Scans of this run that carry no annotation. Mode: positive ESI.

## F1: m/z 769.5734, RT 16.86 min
184.0643 , 115 | 361.3182 , 262 | 362.2584 , 161 | 409.3642 , 136 | 570.6931 , 163 | 583.9702 , 225 | 584.5893 , 999 | 585.1933 , 111 | 613.4968 , 158 | 628.5479 , 137 | 671.6257 , 150 | 725.7736 , 312 | 751.7678 , 293 | 760.3229 , 140.

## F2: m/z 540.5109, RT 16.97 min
238.1479 , 61 | 243.2738 , 59 | 273.7396 , 56 | 283.3004 , 99 | 312.3592 , 99 | 323.1735 , 58 | 327.2798 , 782 | 439.5006 , 111 | 447.3516 , 52 | 455.2768 , 54 | 482.1897 , 65 | 489.5367 , 72 | 522.4744 , 116 | 523.4441 , 999.

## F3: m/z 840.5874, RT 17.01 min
258.0076 , 999 | 281.2921 , 173 | 450.3396 , 354 | 476.3500 , 437 | 477.3094 , 84 | 542.3257 , 176 | 583.6132 , 982 | 600.4592 , 112 | 727.0072 , 101 | 738.6727 , 100 | 739.5103 , 317 | 781.5573 , 232 | 782.9313 , 130 | 808.6149 , 106.

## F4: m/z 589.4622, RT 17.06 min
135.1315 , 180 | 149.1268 , 120 | 245.1226 , 97 | 247.2686 , 116 | 251.2071 , 285 | 265.2493 , 258 | 313.2934 , 429 | 319.3698 , 178 | 325.3973 , 235 | 353.2762 , 182 | 515.6934 , 130 | 531.5599 , 999 | 533.6331 , 100 | 571.4622 , 180.

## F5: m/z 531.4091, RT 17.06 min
111.0480 , 81 | 167.0694 , 36 | 185.1020 , 33 | 273.1195 , 363 | 291.0696 , 310 | 345.1413 , 999 | 513.2720 , 342.

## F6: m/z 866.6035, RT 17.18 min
240.0557 , 142 | 257.9753 , 999 | 350.4027 , 193 | 441.0649 , 76 | 561.6409 , 96 | 564.2602 , 71 | 569.4603 , 140 | 587.7542 , 69 | 609.6168 , 807 | 764.3953 , 65 | 765.5200 , 148 | 767.5236 , 160 | 779.7690 , 73 | 808.6454 , 193.

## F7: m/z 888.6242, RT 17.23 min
283.0314 , 96 | 482.3352 , 160 | 502.3602 , 90 | 584.4885 , 71 | 627.6531 , 455 | 628.6081 , 833 | 660.7225 , 73 | 703.6355 , 999 | 747.8160 , 126 | 752.6082 , 585 | 794.5707 , 72 | 869.7716 , 145 | 870.5681 , 234 | 876.0063 , 233.

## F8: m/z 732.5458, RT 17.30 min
184.0203 , 999 | 185.0031 , 289 | 186.0125 , 109.

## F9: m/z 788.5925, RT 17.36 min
184.0781 , 588 | 526.4362 , 49 | 577.6775 , 53 | 601.6530 , 41 | 602.6456 , 143 | 603.6249 , 846 | 608.6985 , 67 | 610.4319 , 45 | 647.4688 , 999 | 648.1674 , 44 | 730.5425 , 165 | 744.5233 , 45 | 770.5110 , 87 | 771.3192 , 45.

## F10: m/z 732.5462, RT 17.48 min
183.9996 , 999 | 185.0034 , 332 | 185.9952 , 128.

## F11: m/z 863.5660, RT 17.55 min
342.3939 , 246 | 475.3208 , 210 | 577.6207 , 198 | 579.6469 , 456 | 603.6004 , 938 | 653.6984 , 218 | 677.6632 , 309 | 678.6542 , 999 | 721.5964 , 427 | 730.2892 , 157 | 804.5188 , 469 | 805.6378 , 468 | 845.7094 , 186 | 846.7580 , 273.

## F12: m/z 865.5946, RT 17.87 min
206.1661 , 58 | 576.9287 , 111 | 578.6042 , 75 | 627.7621 , 87 | 665.3549 , 32 | 680.6168 , 999 | 722.4917 , 78 | 783.7176 , 71 | 789.0361 , 45 | 789.7061 , 77 | 805.5267 , 84 | 846.8198 , 70 | 848.5261 , 32.

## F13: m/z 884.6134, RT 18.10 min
257.9930 , 388 | 279.9060 , 74 | 280.9089 , 56 | 341.2372 , 39 | 580.2756 , 37 | 627.5211 , 999 | 628.6036 , 125 | 782.3693 , 45 | 783.6154 , 316.

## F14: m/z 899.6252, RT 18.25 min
283.0149 , 362 | 617.5479 , 179 | 627.4675 , 66 | 638.6084 , 48 | 639.6694 , 422 | 657.5716 , 56 | 661.6437 , 47 | 812.4837 , 89 | 840.1957 , 125 | 841.5287 , 999 | 842.6901 , 48 | 880.4688 , 82 | 881.7021 , 124 | 882.8652 , 49.

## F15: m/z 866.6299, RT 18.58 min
184.0158 , 170 | 261.1711 , 182 | 610.4548 , 123 | 629.6152 , 129 | 679.6535 , 286 | 681.0949 , 386 | 681.8057 , 999 | 725.0381 , 365 | 753.8569 , 201 | 806.6765 , 365 | 807.5903 , 244 | 828.6375 , 314 | 846.4217 , 223 | 855.2694 , 172.

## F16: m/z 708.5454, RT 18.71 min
184.0741 , 999 | 185.0776 , 261 | 186.0785 , 116.

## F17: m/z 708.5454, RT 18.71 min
183.9950 , 999 | 184.9972 , 283 | 186.0013 , 126.

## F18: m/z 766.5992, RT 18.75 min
183.9846 , 597 | 623.5120 , 78 | 624.5993 , 138 | 625.5448 , 999 | 707.5029 , 167 | 708.5447 , 92 | 728.6241 , 33.

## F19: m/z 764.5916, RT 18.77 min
184.0169 , 214 | 623.4933 , 999 | 706.5814 , 236.

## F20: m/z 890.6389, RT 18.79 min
184.0253 , 40 | 527.9205 , 59 | 550.4334 , 105 | 705.6932 , 385 | 706.5121 , 177 | 707.5297 , 999 | 708.3597 , 79 | 735.8458 , 33 | 772.8463 , 44 | 830.5917 , 86 | 832.6981 , 64 | 871.3896 , 72.

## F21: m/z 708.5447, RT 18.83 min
184.0740 , 999 | 185.0777 , 273 | 186.0784 , 125.

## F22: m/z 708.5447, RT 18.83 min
184.0179 , 999 | 185.0179 , 329 | 186.0277 , 148.

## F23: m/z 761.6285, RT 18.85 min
184.1163 , 903 | 448.0972 , 335 | 492.3841 , 308 | 494.2196 , 282 | 503.3701 , 699 | 504.2036 , 459 | 505.4384 , 335 | 578.6214 , 311 | 610.1392 , 780 | 623.6835 , 382 | 633.0886 , 315 | 685.5423 , 502 | 731.4598 , 634 | 744.4320 , 999.

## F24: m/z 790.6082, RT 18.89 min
183.9776 , 725 | 262.2004 , 51 | 524.3167 , 74 | 605.5497 , 83 | 610.6423 , 103 | 617.6180 , 34 | 628.5925 , 44 | 649.4882 , 999 | 732.4904 , 239.

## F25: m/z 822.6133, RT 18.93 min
184.0257 , 999 | 185.1605 , 190 | 611.7148 , 77 | 629.7047 , 269 | 655.6394 , 83 | 681.5000 , 93 | 710.9330 , 90 | 732.6042 , 83 | 763.5770 , 106 | 764.6639 , 696 | 787.3379 , 102 | 790.8442 , 89 | 804.9103 , 124 | 805.6960 , 128.

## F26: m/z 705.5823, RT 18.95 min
184.0740 , 999 | 185.0777 , 277 | 186.0784 , 113.

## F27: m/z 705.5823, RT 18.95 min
184.0139 , 999 | 185.0266 , 332 | 186.0564 , 114 | 687.5750 , 132.

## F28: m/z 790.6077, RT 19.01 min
184.0631 , 999 | 524.4263 , 117 | 605.7386 , 51 | 649.6591 , 177 | 732.6310 , 431.

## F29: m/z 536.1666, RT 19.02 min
91.0577 , 34 | 149.0456 , 444 | 167.0563 , 192 | 221.0857 , 86 | 223.0649 , 99 | 225.0441 , 37 | 239.0963 , 79 | 281.0525 , 434 | 299.0632 , 999 | 326.9669 , 46 | 341.0196 , 64 | 344.9781 , 217 | 359.0302 , 156 | 415.0388 , 412.

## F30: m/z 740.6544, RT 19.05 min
184.0204 , 999 | 184.9918 , 252 | 185.9812 , 108 | 599.4837 , 44 | 722.6436 , 130.

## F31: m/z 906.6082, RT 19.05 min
230.0248 , 135 | 280.9363 , 224 | 297.0363 , 79 | 355.0121 , 123 | 357.1277 , 288 | 504.3655 , 434 | 538.2790 , 45 | 554.7178 , 47 | 589.1556 , 221 | 702.4725 , 218 | 723.7518 , 341 | 765.6838 , 53 | 846.4193 , 999 | 848.5334 , 235.

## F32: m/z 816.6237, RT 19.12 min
184.0810 , 156 | 629.7135 , 151 | 630.8133 , 197 | 631.6168 , 871 | 632.3649 , 37 | 675.6161 , 354 | 758.5882 , 999.

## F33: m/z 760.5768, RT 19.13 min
146.9823 , 36 | 184.0740 , 999 | 185.0776 , 235 | 186.0784 , 89 | 577.5646 , 224 | 701.5571 , 100.

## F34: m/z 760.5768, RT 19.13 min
184.0054 , 580 | 185.0007 , 132 | 186.0004 , 43 | 577.5972 , 31 | 701.5262 , 999.

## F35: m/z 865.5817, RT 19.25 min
526.4157 , 619 | 527.5669 , 182 | 600.7697 , 120 | 605.5972 , 264 | 609.4345 , 315 | 680.0188 , 135 | 680.7591 , 999 | 733.6866 , 479 | 734.6660 , 754 | 805.5164 , 132 | 806.4638 , 261 | 818.7990 , 243 | 859.5154 , 401 | 865.5933 , 372.

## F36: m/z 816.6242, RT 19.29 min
183.9279 , 274 | 526.4448 , 62 | 629.6340 , 114 | 630.6349 , 190 | 631.5896 , 999 | 643.4825 , 38 | 654.7327 , 47 | 675.5104 , 676 | 687.4714 , 40 | 688.9151 , 32 | 756.4974 , 59 | 757.5122 , 167 | 758.5593 , 895.

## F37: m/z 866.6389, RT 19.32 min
184.1318 , 559 | 550.2187 , 108 | 561.3141 , 80 | 656.7805 , 65 | 681.7639 , 182 | 682.7181 , 999 | 725.9995 , 107 | 726.6140 , 214 | 768.3673 , 46 | 807.6232 , 68 | 808.6732 , 190 | 809.6099 , 307 | 814.8585 , 67 | 850.3663 , 259.

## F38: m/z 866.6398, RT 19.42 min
184.0568 , 56 | 504.5413 , 69 | 560.3049 , 60 | 681.5500 , 999 | 682.7172 , 93 | 725.6547 , 77 | 727.9562 , 118 | 734.7183 , 100 | 735.7121 , 130 | 739.8463 , 228 | 806.7351 , 130 | 807.4079 , 43 | 808.6453 , 744 | 849.7121 , 98.

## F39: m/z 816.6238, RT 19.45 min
504.2853 , 30 | 631.5909 , 878 | 675.4948 , 914 | 757.0526 , 33 | 758.5217 , 999.

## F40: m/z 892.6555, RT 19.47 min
251.0942 , 96 | 309.1946 , 181 | 504.3760 , 113 | 606.6035 , 98 | 627.7100 , 259 | 707.6437 , 999 | 760.7145 , 266 | 761.7203 , 289 | 832.5582 , 85 | 834.6505 , 219 | 848.8292 , 212 | 857.7466 , 132 | 873.7282 , 97 | 875.5403 , 314.

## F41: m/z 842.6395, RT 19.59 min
184.0777 , 146 | 562.3362 , 41 | 576.5280 , 42 | 656.6454 , 75 | 657.5864 , 522 | 659.5096 , 128 | 701.5936 , 999 | 741.5538 , 47 | 748.4371 , 41 | 782.6764 , 87 | 783.5223 , 280 | 784.5697 , 71 | 824.5151 , 48 | 831.0412 , 117.

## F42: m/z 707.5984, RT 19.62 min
184.0740 , 999 | 185.0776 , 291 | 186.0785 , 123.

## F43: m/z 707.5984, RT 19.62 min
184.0222 , 999 | 184.9967 , 392 | 185.9838 , 135 | 689.5887 , 64.

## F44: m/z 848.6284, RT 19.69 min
184.1312 , 458 | 185.2300 , 196 | 198.0933 , 92 | 300.1694 , 111 | 550.4198 , 108 | 564.2887 , 114 | 593.4155 , 76 | 605.7531 , 302 | 623.4884 , 96 | 665.5627 , 278 | 789.3278 , 600 | 790.5741 , 999 | 831.5113 , 777 | 845.2734 , 303.

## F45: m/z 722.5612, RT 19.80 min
184.0742 , 999 | 185.0777 , 257 | 186.0786 , 116.

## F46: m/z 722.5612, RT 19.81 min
184.0031 , 999 | 185.0388 , 336 | 186.0472 , 133 | 364.2979 , 39.

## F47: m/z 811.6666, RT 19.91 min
183.9798 , 893 | 184.9497 , 249 | 186.0401 , 110 | 752.7063 , 62 | 753.5900 , 999.

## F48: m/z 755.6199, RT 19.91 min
184.0741 , 999 | 185.0776 , 248 | 186.0784 , 106 | 755.6223 , 54.

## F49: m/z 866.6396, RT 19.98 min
395.3822 , 43 | 410.3121 , 41 | 464.3358 , 48 | 478.4056 , 105 | 502.3862 , 55 | 511.5738 , 42 | 560.5348 , 81 | 596.3613 , 52 | 680.3550 , 48 | 681.6046 , 999 | 749.7559 , 65 | 806.6742 , 131 | 808.5511 , 65 | 837.9071 , 39.

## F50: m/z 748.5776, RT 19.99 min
184.0741 , 999 | 185.0777 , 245 | 186.0785 , 104.

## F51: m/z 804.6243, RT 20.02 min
183.9871 , 122 | 605.5158 , 67 | 619.6122 , 349 | 631.5900 , 229 | 661.6763 , 31 | 662.9804 , 94 | 663.6754 , 788 | 745.6215 , 53 | 746.5546 , 999 | 761.4702 , 100 | 787.5771 , 36.

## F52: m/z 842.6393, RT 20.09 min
184.1317 , 63 | 330.2471 , 42 | 532.5540 , 48 | 544.4646 , 87 | 553.3469 , 43 | 656.9140 , 103 | 657.7255 , 913 | 701.6148 , 999 | 702.2194 , 36 | 765.4489 , 39 | 782.4946 , 97 | 783.6753 , 696 | 784.6144 , 80.

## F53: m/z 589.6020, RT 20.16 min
245.2169 , 42 | 513.5283 , 237 | 531.3548 , 999 | 531.9842 , 155 | 571.5177 , 46.

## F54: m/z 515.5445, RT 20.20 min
242.2685 , 43 | 243.2513 , 38 | 271.3329 , 716 | 272.3411 , 999 | 273.3263 , 249 | 289.3258 , 122 | 290.3409 , 173 | 484.5927 , 154 | 485.5694 , 102 | 495.6720 , 65 | 496.5912 , 965 | 497.5531 , 500.

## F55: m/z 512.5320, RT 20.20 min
242.2488 , 34 | 258.3070 , 117 | 270.3071 , 999 | 271.3133 , 45 | 288.3177 , 224 | 289.3237 , 69 | 494.5207 , 35 | 512.5321 , 146.

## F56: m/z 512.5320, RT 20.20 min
242.2449 , 127 | 253.3015 , 37 | 269.2765 , 53 | 270.2809 , 999 | 271.3031 , 849 | 289.3045 , 717 | 482.5910 , 107 | 493.6748 , 70 | 494.5474 , 726 | 495.5576 , 506.

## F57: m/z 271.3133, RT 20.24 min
96.1138 , 211 | 96.9279 , 165 | 102.0103 , 279 | 110.0102 , 192 | 121.0505 , 678 | 123.0099 , 171 | 135.1020 , 756 | 172.2114 , 189 | 211.1977 , 363 | 211.9676 , 373 | 215.2178 , 202 | 226.1414 , 161 | 235.2747 , 193 | 253.2977 , 999.

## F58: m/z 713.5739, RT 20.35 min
184.0744 , 33 | 570.5502 , 110 | 571.5545 , 138 | 572.5552 , 999.

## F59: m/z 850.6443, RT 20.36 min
184.0693 , 284 | 185.0588 , 80 | 309.2534 , 34 | 488.4635 , 41 | 492.5159 , 36 | 547.3219 , 41 | 625.4730 , 35 | 627.6047 , 999 | 719.7145 , 73 | 792.6503 , 216.

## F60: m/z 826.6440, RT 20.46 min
207.9570 , 65 | 219.9726 , 45 | 344.2088 , 57 | 464.3477 , 47 | 603.9958 , 47 | 627.4348 , 197 | 641.5924 , 679 | 675.3111 , 127 | 739.5444 , 105 | 767.5681 , 222 | 768.6638 , 999 | 792.6337 , 53 | 794.5626 , 59 | 796.0346 , 46.

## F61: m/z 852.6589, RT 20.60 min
272.2033 , 387 | 343.0668 , 999 | 464.2618 , 844 | 465.4346 , 329 | 491.4001 , 285 | 667.7635 , 554 | 684.5851 , 580 | 721.7001 , 301 | 735.7962 , 541 | 764.4269 , 387 | 789.7197 , 427 | 793.6427 , 836 | 834.7097 , 620 | 839.0870 , 825.

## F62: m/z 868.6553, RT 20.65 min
286.0928 , 44 | 461.3619 , 90 | 479.3524 , 84 | 542.3377 , 40 | 627.7921 , 61 | 683.6945 , 999 | 724.8601 , 35 | 727.8253 , 215 | 809.6403 , 74 | 810.8054 , 346 | 824.5883 , 55 | 836.8707 , 40 | 851.7896 , 150 | 857.7617 , 70.

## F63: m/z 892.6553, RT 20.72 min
354.1729 , 146 | 357.0845 , 105 | 417.2548 , 70 | 489.5161 , 159 | 504.4069 , 39 | 599.7894 , 67 | 606.4962 , 151 | 627.5975 , 94 | 760.4324 , 108 | 761.6121 , 216 | 817.4642 , 31 | 833.8149 , 259 | 834.8015 , 999 | 875.8199 , 160.

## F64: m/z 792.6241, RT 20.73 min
184.0423 , 455 | 526.4729 , 61 | 605.8085 , 31 | 606.6974 , 32 | 607.5778 , 208 | 612.7487 , 35 | 651.6062 , 999 | 733.8348 , 51 | 734.6669 , 506.

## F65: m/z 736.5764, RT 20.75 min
184.0740 , 999 | 185.0776 , 246 | 186.0783 , 101.

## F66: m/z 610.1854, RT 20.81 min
91.0576 , 58 | 149.0453 , 172 | 167.0560 , 77 | 221.0851 , 234 | 239.0958 , 219 | 266.9998 , 38 | 281.0520 , 113 | 285.0107 , 300 | 299.0627 , 254 | 344.9776 , 62 | 355.0710 , 999 | 400.9859 , 120 | 415.0380 , 103 | 418.9964 , 100.

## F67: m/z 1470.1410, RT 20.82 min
734.5679 , 731 | 735.5524 , 999 | 736.5227 , 614 | 748.5721 , 100 | 749.5704 , 160 | 750.5461 , 94 | 917.7532 , 31 | 918.7130 , 70 | 919.6201 , 41 | 1410.9843 , 64.

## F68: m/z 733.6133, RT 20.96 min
184.0393 , 999 | 185.0611 , 199 | 186.1324 , 155 | 715.6672 , 148.

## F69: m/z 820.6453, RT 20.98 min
184.1235 , 999 | 272.0760 , 113 | 635.6949 , 63 | 637.4300 , 70 | 679.6126 , 141 | 761.6105 , 450 | 762.5915 , 741 | 763.1957 , 33 | 782.6396 , 44 | 802.7084 , 76.

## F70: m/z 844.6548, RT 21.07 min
184.0915 , 999 | 423.4181 , 186 | 477.3975 , 148 | 479.3782 , 135 | 506.4197 , 103 | 578.4090 , 227 | 606.8796 , 112 | 659.5836 , 831 | 682.9749 , 75 | 703.6924 , 859 | 724.1306 , 117 | 784.8347 , 562 | 785.5524 , 125 | 786.4948 , 480.

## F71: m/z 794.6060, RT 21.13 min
184.0138 , 488 | 651.5451 , 50 | 652.6506 , 214 | 653.5566 , 999.

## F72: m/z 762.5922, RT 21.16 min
184.0626 , 999 | 185.0290 , 243 | 186.0192 , 72 | 378.2904 , 398 | 385.2922 , 157 | 744.6407 , 67.

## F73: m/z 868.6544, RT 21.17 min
266.0955 , 123 | 504.3198 , 999 | 586.3654 , 237 | 603.5589 , 425 | 629.8857 , 125 | 662.4709 , 170 | 678.4215 , 153 | 683.6133 , 468 | 686.1176 , 122 | 770.8391 , 94 | 781.5965 , 102 | 808.5927 , 799 | 809.4866 , 100 | 810.7523 , 483.

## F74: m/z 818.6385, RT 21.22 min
184.0090 , 100 | 504.5194 , 70 | 505.4077 , 34 | 506.4773 , 50 | 507.5548 , 38 | 633.6295 , 999 | 675.8745 , 95 | 677.4277 , 693 | 759.6239 , 80 | 760.6651 , 99.

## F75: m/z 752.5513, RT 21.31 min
359.2173 , 195 | 360.2159 , 338 | 361.2196 , 197 | 392.2953 , 642 | 393.2519 , 999 | 394.2602 , 540 | 611.4802 , 353 | 733.6737 , 39 | 734.5213 , 323.

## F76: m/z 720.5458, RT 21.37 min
95.0856 , 43 | 184.0739 , 999 | 185.0776 , 153 | 186.0781 , 52 | 280.3008 , 48 | 577.5219 , 64 | 578.5223 , 78 | 579.5269 , 671.

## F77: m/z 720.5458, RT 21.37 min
577.6014 , 110 | 578.7410 , 189 | 579.5890 , 999 | 580.2006 , 31.

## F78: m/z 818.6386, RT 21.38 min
184.0226 , 30 | 633.6137 , 999 | 676.8327 , 65 | 677.5935 , 242 | 759.4963 , 119 | 760.6371 , 224.

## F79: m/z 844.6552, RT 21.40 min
504.3568 , 37 | 507.4857 , 53 | 588.5449 , 49 | 659.7159 , 999 | 680.9593 , 127 | 703.7665 , 728 | 716.1332 , 131 | 786.1341 , 105 | 786.7792 , 539.

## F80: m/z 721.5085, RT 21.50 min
184.0014 , 999 | 185.0804 , 264 | 279.2641 , 105 | 280.3340 , 287 | 281.2466 , 683 | 538.5344 , 148 | 579.7266 , 170 | 581.5726 , 437 | 662.6723 , 821 | 663.4452 , 493 | 679.5555 , 174 | 686.3856 , 97 | 704.6144 , 161 | 705.4943 , 324.

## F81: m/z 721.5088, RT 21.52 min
184.0742 , 999 | 185.0786 , 131 | 280.3011 , 446 | 281.3046 , 207 | 453.3347 , 34 | 708.7943 , 38.

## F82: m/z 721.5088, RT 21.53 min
184.0229 , 701 | 282.2308 , 64 | 287.1940 , 39 | 298.2711 , 37 | 400.3469 , 30 | 467.2969 , 66 | 538.6619 , 30 | 578.6398 , 300 | 579.5867 , 123 | 580.5701 , 999 | 623.6111 , 82 | 662.8204 , 41 | 721.5046 , 183.

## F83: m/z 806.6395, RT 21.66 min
183.9952 , 330 | 468.5315 , 53 | 506.4173 , 38 | 518.0983 , 31 | 524.5238 , 52 | 621.7286 , 61 | 633.7096 , 73 | 637.5789 , 94 | 665.5803 , 727 | 747.9055 , 75 | 748.6168 , 999 | 763.5198 , 664 | 788.6415 , 36.

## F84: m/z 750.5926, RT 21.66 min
184.0741 , 999 | 185.0777 , 250 | 186.0785 , 101 | 750.5958 , 40.

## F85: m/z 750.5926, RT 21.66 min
184.0483 , 999 | 185.0338 , 244 | 186.0347 , 102 | 392.3691 , 46.

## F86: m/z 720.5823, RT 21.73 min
184.0215 , 999 | 185.0027 , 301 | 186.0234 , 116 | 479.4371 , 49 | 480.3715 , 52 | 579.6514 , 36.

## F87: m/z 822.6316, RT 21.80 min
184.0134 , 999 | 185.0055 , 112 | 763.5883 , 169.

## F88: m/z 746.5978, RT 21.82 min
184.0470 , 999 | 185.0615 , 194 | 186.0387 , 74 | 505.4820 , 33 | 506.4054 , 49 | 605.6142 , 111.

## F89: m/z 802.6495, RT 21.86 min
184.0601 , 999 | 185.0506 , 243 | 186.0542 , 81 | 385.3073 , 101 | 418.3726 , 359 | 744.5764 , 40 | 784.7078 , 57.

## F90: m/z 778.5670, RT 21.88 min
295.3468 , 30 | 385.2799 , 211 | 386.3151 , 384 | 387.3246 , 240 | 389.3513 , 176 | 390.3159 , 364 | 392.3216 , 666 | 393.3229 , 999 | 394.3103 , 485 | 637.5161 , 43 | 759.9961 , 79 | 760.6407 , 317.

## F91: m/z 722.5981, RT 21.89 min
184.0739 , 999 | 185.0775 , 272 | 186.0783 , 107.

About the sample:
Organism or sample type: Homo sapiens
Acquired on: LTQ Orbitrap Velos
Material: cells
Strain: HEK293T-ACE2
Treatment: SARS-CoV-2 infection (USA-WA1/2020)
Title: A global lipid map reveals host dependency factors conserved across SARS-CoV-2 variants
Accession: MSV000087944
